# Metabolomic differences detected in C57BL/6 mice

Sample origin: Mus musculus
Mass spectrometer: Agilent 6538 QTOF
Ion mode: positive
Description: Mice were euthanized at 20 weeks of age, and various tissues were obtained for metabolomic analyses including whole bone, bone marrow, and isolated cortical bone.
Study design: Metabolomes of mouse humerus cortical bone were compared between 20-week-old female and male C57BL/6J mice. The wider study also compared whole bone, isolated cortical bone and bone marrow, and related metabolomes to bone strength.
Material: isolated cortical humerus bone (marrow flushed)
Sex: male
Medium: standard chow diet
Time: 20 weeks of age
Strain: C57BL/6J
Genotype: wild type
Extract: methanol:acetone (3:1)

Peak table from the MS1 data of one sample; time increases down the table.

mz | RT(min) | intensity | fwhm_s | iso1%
912.530 | 3.91 | 1.2e3 | 10 | -
248.866 | 3.93 | 7.6e3 | 14 | -
232.891 | 3.93 | 7.2e3 | 14 | -
610.352 | 3.93 | 5.4e3 | 15 | -
250.862 | 3.93 | 4.9e3 | 10 | -
687.263 | 3.93 | 4.1e3 | 11 | 47
324.028 | 3.93 | 3.0e3 | 14 | -
216.918 | 3.93 | 2.2e3 | 14 | -
229.923 | 3.93 | 2.1e3 | 11 | -
647.361 | 3.93 | 2.1e3 | 15 | -
444.793 | 3.93 | 2.0e3 | 8 | -
434.765 | 3.93 | 2.0e3 | 10 | -
217.103 | 3.93 | 1.9e3 | 18 | -
198.125 | 3.93 | 1.8e3 | 16 | -
213.947 | 3.93 | 1.7e3 | 11 | -
728.631 | 3.93 | 1.7e3 | 5 | -
392.785 | 3.93 | 1.6e3 | 8 | -
854.578 | 3.93 | 1.6e3 | 8 | -
619.840 | 3.93 | 1.5e3 | 12 | -
438.712 | 3.93 | 1.4e3 | 8 | -
206.890 | 3.93 | 1.4e3 | 11 | -
618.671 | 3.93 | 1.4e3 | 11 | -
240.235 | 3.93 | 1.3e3 | 8 | -
760.582 | 3.93 | 1.3e3 | 8 | -
258.896 | 3.95 | 3.9e3 | 10 | -
240.834 | 3.95 | 3.8e3 | 31 | -
242.922 | 3.95 | 3.5e3 | 11 | -
608.369 | 3.95 | 3.4e3 | 14 | -
234.891 | 3.95 | 2.9e3 | 12 | -
458.771 | 3.95 | 2.0e3 | 5 | -
460.770 | 3.95 | 1.9e3 | 10 | -
436.761 | 3.95 | 1.5e3 | 11 | -
888.526 | 3.95 | 1.4e3 | 10 | -
616.355 | 3.98 | 7.1e3 | 12 | 60
272.178 | 3.98 | 5.1e3 | 11 | -
625.341 | 3.98 | 4.3e3 | 12 | -
624.846 | 3.98 | 3.7e3 | 14 | 71
627.326 | 3.98 | 3.0e3 | 12 | -
178.140 | 3.98 | 2.9e3 | 42 | -
314.187 | 3.98 | 2.7e3 | 11 | -
